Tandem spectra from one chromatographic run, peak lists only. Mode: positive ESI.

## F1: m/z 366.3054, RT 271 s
strong (>30%): 140.0637 144.1022 147.1180 149.0949 160.0830 183.1003 203.1717 226.1301 234.1198 243.1035 244.1987 260.2346 348.2541 349.1954

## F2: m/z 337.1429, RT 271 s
strong (>30%): 133.1001 134.0930 149.1386 184.1220 190.9754 195.0637 215.1734 222.9748 247.1187 257.0689 281.0575 303.1653 335.1837 335.2177

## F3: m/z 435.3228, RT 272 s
strong (>30%): 124.9924 131.0860 199.1138 230.1483 266.1374 283.2032 293.0392 313.1763 338.1194 353.6681 356.1441 417.2579 419.2339 433.2549

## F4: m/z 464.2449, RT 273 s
strong (>30%): 105.0324 149.0223 149.0595 193.0863 237.0727 341.1031
medium (5-30%): 125.0948 150.0279 185.1297 194.0913 211.0997 281.1033 430.2498 445.8138

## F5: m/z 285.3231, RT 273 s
strong (>30%): 240.2316
medium (5-30%): 99.0764 111.1161 113.0575 121.1020 187.0419 197.1137 231.1751 236.1535 241.2309 247.1719 265.1783 267.0303 267.2005

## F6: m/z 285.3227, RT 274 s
strong (>30%): 240.2321 249.1823
medium (5-30%): 99.0428 103.0762 111.0804 121.0972 209.1325 229.1240 239.1974 241.0337 247.1095 248.2454 268.1525 283.1500

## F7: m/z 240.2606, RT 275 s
strong (>30%): 163.0747
medium (5-30%): 105.0338 106.0371 164.0814
weak (<5%): 119.0843 138.0333 153.9482 156.0448 163.0184 165.0838 181.0618 196.0674 209.0864 216.1194

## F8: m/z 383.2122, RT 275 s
strong (>30%): 107.0254 121.1021 149.0537 185.1216 229.1179 267.1537 279.1374 299.2048 301.1649 323.1496 351.2046 364.2627 365.2009 381.1896

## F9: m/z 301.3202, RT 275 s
strong (>30%): 240.2331 299.1820
medium (5-30%): 91.0549 121.1007 141.1034 143.0396 147.0794 159.9762 191.1485 222.1176 241.2349 245.1411 265.1394 270.1095

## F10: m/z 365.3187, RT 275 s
strong (>30%): 85.8690 163.0717 191.0743 193.1261 205.0921 227.1298 231.1781 248.1012 251.1231 329.1997 345.2475 347.1437 349.2567 363.2129

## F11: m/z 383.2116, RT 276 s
strong (>30%): 121.1017 193.1198 209.0662 241.1495 245.1504 323.1443 324.1536 329.2125 347.2270 381.2066
medium (5-30%): 206.1412 323.0903 338.2767 350.2402

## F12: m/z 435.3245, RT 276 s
strong (>30%): 377.2473 433.2175 433.2544
medium (5-30%): 115.0742 145.0992 150.1042 229.1058 259.1228 261.1102 295.1396 338.1487 397.2311 399.2339 417.2659

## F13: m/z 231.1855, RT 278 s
strong (>30%): 121.0994 139.1106 185.1547
medium (5-30%): 111.1144 135.1149 137.0702 140.1146 149.0991 181.0859 200.1055 203.1274 209.1295 213.1483 220.0983

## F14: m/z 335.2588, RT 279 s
strong (>30%): 105.0354 106.0342 117.0943 147.1209 149.0608 150.0658 182.9879 199.1447 213.1221 233.2232 317.2079 333.1637 333.2049 333.3235

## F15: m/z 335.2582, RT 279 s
strong (>30%): 127.0823 135.0802 149.0569 149.1338 150.0628 211.0934 309.0520 316.2804 317.2115 317.2890 319.1511 333.1534 333.1950 333.3173

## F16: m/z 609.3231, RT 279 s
strong (>30%): 109.0694 146.0924 221.0757 269.2478 293.1701 383.2291 387.1920 410.0093 415.2249 512.1884 567.3494 571.3062 607.3312 607.3818

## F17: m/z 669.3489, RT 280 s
strong (>30%): 110.0622 123.0880 129.0673 159.0780 169.1049 173.1270 429.1853 442.5115 526.2922 547.7955 609.2495 609.7914 667.3047 667.3640

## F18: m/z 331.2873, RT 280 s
strong (>30%): 149.0592 171.0997 189.1112
medium (5-30%): 105.0331 125.0957 143.1056 150.0655 153.0904 157.1271 195.1747 277.2184 279.2299 295.2271 313.1861

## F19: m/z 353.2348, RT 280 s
strong (>30%): 105.0328 107.0863 121.1020 127.1165 131.0832 167.1098 200.0831 235.1324 241.1387 246.1665 273.1723 341.4146 351.1746 351.2184

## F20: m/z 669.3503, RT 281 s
strong (>30%): 117.0686 129.0688 135.0814 143.0706 143.0878 169.0963 221.1232 337.2024 353.1871 354.1937 365.1879 409.2451 433.2168 667.2999

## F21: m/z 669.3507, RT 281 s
strong (>30%): 141.0663 143.0865 149.0950 161.0954 169.1008 185.1380 213.1106 227.1472 261.1103 337.1992 353.1950 369.1700 381.2352 667.3609

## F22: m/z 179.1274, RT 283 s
strong (>30%): 105.0338 106.0342 116.0617 118.0741 121.0975 123.0450 129.0244 138.0426 146.0756 147.0721 161.0956 161.1300 163.1250 173.0485

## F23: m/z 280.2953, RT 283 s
strong (>30%): 106.0684 108.0936 129.0678 135.1205 141.1293 153.0465 183.1016 191.1842 229.0456 234.1228 248.2371 251.2558 260.8122 275.0498

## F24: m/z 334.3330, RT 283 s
strong (>30%): 105.0322 149.0596
medium (5-30%): 106.0369 148.0745 150.0631 151.0655 244.1707 273.1438 280.2357 290.6953 293.2162 294.0646 297.2064 316.2899

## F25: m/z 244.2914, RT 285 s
strong (>30%): 107.0831 132.0906 141.1082 149.0878 155.0700 161.0621 172.1031 189.0652 197.1186 201.0969 215.0307 226.0779 233.1171 240.0808

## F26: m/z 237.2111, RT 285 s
strong (>30%): 105.0331 163.0754
medium (5-30%): 109.1007 116.9998 143.1087 151.1145 164.0825 164.1400 177.1239 180.0601 201.1674 219.1408 219.1758 235.0965

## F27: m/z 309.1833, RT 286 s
strong (>30%): 133.0656 137.0600 151.1096 157.0691 161.0574 163.0771 175.1111 185.0914 193.1176 235.0756 277.1255 281.1480 291.1905 307.1928

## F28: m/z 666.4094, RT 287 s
strong (>30%): 111.0470 155.0699 169.1000 227.1402 349.1977 467.2309 527.2455 649.3057 650.3079
medium (5-30%): 173.0800 217.1117 321.2097 465.5022 664.4073

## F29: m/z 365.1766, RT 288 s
strong (>30%): 112.0487 135.0434 135.1225 139.1148 142.9993 161.1328 167.0672 177.1372 179.1062 206.0929 224.0868 243.0998 245.1818 363.2151

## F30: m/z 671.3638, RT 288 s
strong (>30%): 669.2726
medium (5-30%): 95.0473 107.0482 163.0466 169.1072 221.0879 221.1328 245.1490 331.1642 373.2071 376.1745 459.2602 461.2864 610.2480

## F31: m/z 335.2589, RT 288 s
strong (>30%): 105.0327 113.0612 178.0806 183.0635 197.0964 209.1145 221.1559 223.0998 225.0971 234.1110 278.1487 295.1385 333.1757 333.2037

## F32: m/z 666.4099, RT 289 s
strong (>30%): 95.0501 107.0841 131.0896 168.0891 179.1089 227.1447 287.1636 337.0966 347.1832 407.2043 467.2314 527.2460 528.2601 664.3252

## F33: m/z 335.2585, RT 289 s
strong (>30%): 149.0586 150.0618 163.0784 299.2189 316.2835 333.2025
medium (5-30%): 105.0416 109.0987 134.1023 140.1580 183.1368 187.1455 298.2753 333.1719

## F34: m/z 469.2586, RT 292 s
strong (>30%): 147.1177 261.1093 409.1830 435.2790
medium (5-30%): 105.0696 119.0861 145.1007 163.1099 177.1351 234.0804 277.2175 323.1867 356.1557 467.2908

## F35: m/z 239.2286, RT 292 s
strong (>30%): 105.0339 163.0757
medium (5-30%): 109.0992 111.0828 129.1049 137.1355 151.1120 164.0780 169.1605 177.1027 203.1783 211.2065 221.1895 237.0987

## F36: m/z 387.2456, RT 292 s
strong (>30%): 147.1169
medium (5-30%): 105.0704 119.0865 141.0940 167.0785 175.0527 189.0925 193.1303 236.1444 309.1956 351.2160 351.2457 366.2944 385.2856

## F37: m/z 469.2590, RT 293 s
strong (>30%): 119.0837 147.1173 261.1092 295.1874 295.2253 409.1834 467.3024
medium (5-30%): 91.0580 209.1535 227.1276 233.0807 433.2185 467.1879 467.2612

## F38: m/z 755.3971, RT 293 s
strong (>30%): 119.0837 129.0726 133.0658 153.0706 167.0797 170.1005 195.1162 253.1580 254.1603 261.1786 304.2890 313.1891 335.1628 395.1764

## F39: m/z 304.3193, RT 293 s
strong (>30%): 133.1010 137.0959 151.1113 153.0956 187.0365 256.2626 261.1067 267.1909 268.2662 286.2773 287.2729
medium (5-30%): 101.0594 107.0902 115.0551

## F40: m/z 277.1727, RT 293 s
strong (>30%): 93.0669 95.0872 107.0876 125.0592 127.1132 149.0974 164.0992 179.0715 212.1075 233.2324 237.1467 267.1279 275.1211 277.1746

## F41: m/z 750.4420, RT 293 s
strong (>30%): 253.1580 373.1971 613.2869
medium (5-30%): 95.0511 133.0658 167.0853 169.0980 271.1712 313.1765 455.1951 493.2489 553.2681 673.3229 747.4799

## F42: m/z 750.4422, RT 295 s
strong (>30%): 195.1129 253.1584 254.1605 313.1796 373.2009 374.2021 433.2199 493.2422 613.2845 614.2850 673.3080
medium (5-30%): 129.0725 295.1717 434.2269

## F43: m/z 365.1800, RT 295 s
strong (>30%): 91.0524 127.0415 135.1196 137.0936 145.0682 212.1279 243.1033 259.1103 265.1461 323.1922 346.2240 348.2546 363.1755 363.2157

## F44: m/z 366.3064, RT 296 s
strong (>30%): 348.2547
medium (5-30%): 156.0647 159.0747 170.0757 203.1814 210.1122 212.1286 229.1941 253.1501 321.2062 331.1931 347.2389 349.2571 350.2623

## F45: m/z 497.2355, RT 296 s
strong (>30%): 261.1096
medium (5-30%): 117.0019 159.1133 163.1099 191.1517 262.1124 277.1777 307.1919 338.1159 349.1969 445.2707 461.2921 477.3390 495.2944

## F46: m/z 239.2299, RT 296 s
strong (>30%): 105.0335 163.0747
medium (5-30%): 105.0701 121.1042 135.1149 137.1285 151.1438 153.0023 164.0788 195.1720 203.1774 208.1082 211.2064 212.2114

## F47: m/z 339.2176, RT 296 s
strong (>30%): 337.1049
medium (5-30%): 149.0683 159.1123 211.0959 227.7746 255.0913 279.0611 287.2008 309.1745 337.1992 337.2328 339.2151
weak (<5%): 253.1375 277.2207

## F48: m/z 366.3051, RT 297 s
strong (>30%): 348.2544
medium (5-30%): 105.0751 118.0645 137.1319 179.0874 223.1363 243.0981 278.1749 331.2303 333.2032 349.2080 349.2535 351.2443 364.1321

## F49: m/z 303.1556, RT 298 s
strong (>30%): 109.1069 125.0959 149.0568 163.0740 243.1020 267.1944 280.1385
medium (5-30%): 113.0993 153.1082 197.1494 201.0829 211.1040 231.1269 263.1168

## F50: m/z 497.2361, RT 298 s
strong (>30%): 261.1091
medium (5-30%): 105.0340 107.0846 121.0999 123.0816 133.1073 209.1535 225.1716 289.1745 337.1109 443.3197 446.2928 462.0766 481.2855

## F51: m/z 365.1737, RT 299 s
strong (>30%): 348.2505 349.2559
medium (5-30%): 102.0895 119.0844 124.9881 150.0922 153.0935 154.0075 231.2055 236.2240 243.1022 285.1358 298.1570 347.2552

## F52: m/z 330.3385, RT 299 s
strong (>30%): 105.0343 149.0601 264.2674 294.2784
medium (5-30%): 105.0695 123.1146 150.0612 171.1022 261.1071 277.2142 277.2527 292.2535 295.2861 312.2887

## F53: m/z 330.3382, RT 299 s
strong (>30%): 149.0592 294.2770
medium (5-30%): 105.0336 119.0840 150.0644 171.0986 217.1937 264.2681 277.2176 293.2103 295.2225 295.2783 311.2091 312.2884

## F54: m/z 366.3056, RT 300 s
strong (>30%): 348.2525
medium (5-30%): 95.0473 109.0945 110.0581 121.0430 122.0952 149.1315 152.0717 229.1887 243.0961 262.1082 303.1975 347.6925 349.2553

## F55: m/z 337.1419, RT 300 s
strong (>30%): 335.1812 335.2163
medium (5-30%): 95.0860 107.0482 135.0826 179.1168 183.1064 243.1747 258.1190 281.1477 285.2399 307.0736 308.1652 317.1745

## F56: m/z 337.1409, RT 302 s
strong (>30%): 335.1790 335.2209
medium (5-30%): 91.0580 112.9956 120.9970 147.0795 147.1205 155.1025 190.0808 209.1025 267.0759 277.2186 293.2184 319.2400

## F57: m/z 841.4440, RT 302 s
strong (>30%): 95.0500 141.0714 209.1325 280.1809 309.1676 339.1971 398.8062 421.2043 541.2274 580.6498 699.3367 781.3332 785.2886 837.3894

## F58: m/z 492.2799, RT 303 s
strong (>30%): 149.0598 193.0870
medium (5-30%): 95.0919 105.0327 117.0905 149.0251 194.0871 211.1036 251.1285 261.1016 281.1310 341.0975 342.1071 489.2923

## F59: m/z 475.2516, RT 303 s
strong (>30%): 149.0591 193.0851
medium (5-30%): 105.0315 106.0364 117.0922 118.0978 139.0702 151.0632 207.0670 211.0992 217.1087 261.1081 341.1017 399.1470

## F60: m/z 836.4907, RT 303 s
strong (>30%): 117.0692 143.0849 167.0843 171.1212 179.0840 221.1332 237.1612 339.1988 430.2510 459.2435 479.2003 699.3237 700.3214 759.3481

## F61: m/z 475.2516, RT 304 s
strong (>30%): 117.0926 149.0594 193.0854
medium (5-30%): 105.0331 125.0971 128.0604 149.0251 150.0626 151.1145 163.0750 173.1324 194.0904 341.0987 473.2466

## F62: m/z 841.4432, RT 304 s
strong (>30%): 155.0820 157.1028 183.1158 203.0880 221.1346 222.1297 279.1728 421.1900 481.2153 541.2375 542.2375 601.2576 837.3943 839.4163

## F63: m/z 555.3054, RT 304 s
strong (>30%): 95.0861 107.0844 117.0703 132.0872 143.1081 145.1025 147.1148 261.1147 293.2166 495.2250 501.3260 505.3542 553.2179 553.2966

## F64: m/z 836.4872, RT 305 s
strong (>30%): 131.0825 143.0890 167.0865 193.1015 231.1124 279.1748 339.1959 459.2327 519.2661 699.3215 759.3290 760.3361 819.3620 833.4819

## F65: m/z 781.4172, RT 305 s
strong (>30%): 107.0872 119.0497 129.0699 149.0926 219.1143 263.1062 265.2723 278.8387 390.2600 600.3674 624.7003 761.4247 778.4055 779.4399

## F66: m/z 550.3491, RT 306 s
strong (>30%): 131.0843 173.1331 233.1535 473.2391 474.2404
medium (5-30%): 117.0681 145.1008 174.1354 234.1575 293.1776 337.1032 353.1946 547.3530 548.3509

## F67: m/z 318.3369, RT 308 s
strong (>30%): 282.2774 300.2885 301.2938 316.3215
medium (5-30%): 125.0936 149.0606 150.0622 177.0897 232.0739 252.2620 254.2777 268.1231 283.2798 301.2099

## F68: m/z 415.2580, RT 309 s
strong (>30%): 119.0846
medium (5-30%): 91.0599 107.0843 120.0898 135.0807 177.0947 213.1251 277.2307 283.1448 290.1500 379.2559 406.7268 413.2246 413.2707

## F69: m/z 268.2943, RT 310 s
strong (>30%): 98.9735 105.0749 125.0965 128.9874 135.0807 142.1185 155.1042 168.8011 168.9923 169.0514 178.0572 227.0806 236.0886 245.0926

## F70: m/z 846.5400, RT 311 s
strong (>30%): 119.0854 415.2107 437.1928
medium (5-30%): 107.0852 135.0804 281.1385 416.2144 432.2376 433.2393 438.1949
weak (<5%): 120.0882 136.0848 295.1165 417.2160

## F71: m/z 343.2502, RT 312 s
strong (>30%): 105.0336 163.0758 164.0797
medium (5-30%): 155.1083 162.8991 171.1020 189.1170 191.1650 209.1134 227.1234 228.1288 258.0996 325.2015 326.2050

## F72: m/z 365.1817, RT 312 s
strong (>30%): 111.0804 145.0944 163.0895 166.0867 207.1388 227.0609 249.1100 261.2010 325.2039 343.7180 346.2256 363.1614 363.2143 363.3358

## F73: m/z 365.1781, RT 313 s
strong (>30%): 97.0583 106.0691 108.0461 152.1011 161.8554 165.0813 196.1316 228.1680 243.0940 291.1670 334.7183 335.1902 363.2162 363.3284

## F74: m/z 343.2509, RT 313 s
strong (>30%): 105.0333 163.0751 308.2911
medium (5-30%): 106.0343 149.1266 164.0788 171.1081 175.1474 209.1201 260.1771 289.1349 309.2994 326.2979 333.1983

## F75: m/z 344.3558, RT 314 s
strong (>30%): 163.0754 308.2936
medium (5-30%): 105.0327 164.0794 278.2846 279.2844 309.2945 326.3059
weak (<5%): 109.0999 225.2220 263.2700 291.2686 306.2775 325.2004

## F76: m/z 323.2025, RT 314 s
strong (>30%): 321.1100 321.2036
medium (5-30%): 131.0824 151.0740 161.0662 176.0837 185.0865 188.0767 204.1081 227.1089 259.1665 260.1702 269.1184 308.1370

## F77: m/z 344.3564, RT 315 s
strong (>30%): 163.0750 308.2947
medium (5-30%): 105.0334 109.1011 225.2207 278.2855 279.2848 306.2777 309.2965 326.3058
weak (<5%): 131.0892 164.0804 240.2331 327.3062

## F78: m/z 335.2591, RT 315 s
strong (>30%): 95.0898 105.0334 106.0363 121.0385 147.0770 149.0604 150.0612 175.0579 189.1334 201.1503 209.1167 219.0994 285.1724 333.2053

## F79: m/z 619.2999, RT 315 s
strong (>30%): 321.1082 617.3604
medium (5-30%): 125.0947 209.1582 259.1689 293.1924 319.1856 321.2206 322.1154 337.1076 365.1340 559.2722 617.3055 617.6777

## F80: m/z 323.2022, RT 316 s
strong (>30%): 321.1081 321.2032
medium (5-30%): 176.0842 321.1664
weak (<5%): 105.0358 107.0501 109.0985 139.1111 173.1453 181.0832 197.1240 253.1658 294.1601 304.2298

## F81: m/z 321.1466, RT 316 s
strong (>30%): 91.0599 109.0683 123.1142 163.1073 200.1617 219.0700 223.1173 225.1295 232.2131 250.2322 278.1450 301.1235 301.1476 319.1815

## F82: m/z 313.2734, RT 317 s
strong (>30%): 149.0590 295.2255
medium (5-30%): 105.0339 127.1086 150.0618 157.0861 179.1398 189.1662 268.2584 274.1339 275.2037 277.2172 293.2076 296.2315

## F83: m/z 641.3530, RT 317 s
strong (>30%): 91.0541 116.0595 131.0833 145.1005 157.1008 199.1461 229.1599 331.1893 335.2228 336.2199 337.1096 401.1927 581.2543 639.3052

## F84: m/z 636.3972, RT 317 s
strong (>30%): 199.1475 259.1706 319.1893 559.2759 560.2812
medium (5-30%): 105.0716 129.0709 143.0851 145.1032 157.1026 158.1096 260.1720 337.1067 499.2560

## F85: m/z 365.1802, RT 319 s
strong (>30%): 95.0627 153.1035 163.0717 166.1354 193.1191 199.1475 203.0866 249.1501 279.1307 295.0918 301.1822 319.1582 322.0847 363.2187

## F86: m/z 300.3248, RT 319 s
strong (>30%): 282.2787
medium (5-30%): 252.2691 264.2654 283.2820
weak (<5%): 109.1013 121.0998 163.0780 211.2043 253.2731 257.2443 265.2760 267.1924 275.2544 282.2287

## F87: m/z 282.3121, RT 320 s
strong (>30%): 93.0707 93.8569 109.1014 137.0982 149.1332 165.0633 181.1154 189.1252 226.1271 252.2696 263.2014 264.2715 265.1635 274.1405

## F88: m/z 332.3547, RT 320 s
strong (>30%): 149.0595
medium (5-30%): 105.0333 150.0623 155.1046 163.0692 196.1357 269.2540 277.2160 278.2180 295.2167 296.2902 330.2995
weak (<5%): 119.1624 152.0495

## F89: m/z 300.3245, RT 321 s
strong (>30%): 282.2787
medium (5-30%): 105.0323 107.0872 121.0648 157.0848 163.0768 177.1291 187.9703 253.2690 257.2495 264.2668 267.1907 283.2804 284.1661

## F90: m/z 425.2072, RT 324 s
strong (>30%): 95.0849 149.0583 214.7942 227.0996 268.1553 277.2137 279.1969 292.0425 311.2051 334.0984 359.1971 391.2639 404.6997 423.2715

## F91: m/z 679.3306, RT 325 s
strong (>30%): 337.1053 365.1358
medium (5-30%): 167.1414 235.1369 338.1041 365.2300 366.1382 367.1418
weak (<5%): 337.1986 349.2472 400.2563 659.3886 676.4233 677.4624

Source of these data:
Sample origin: Homo sapiens
Mass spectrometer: maXis
Preparation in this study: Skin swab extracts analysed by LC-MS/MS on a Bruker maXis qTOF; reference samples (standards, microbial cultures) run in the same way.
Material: skin swab
Study: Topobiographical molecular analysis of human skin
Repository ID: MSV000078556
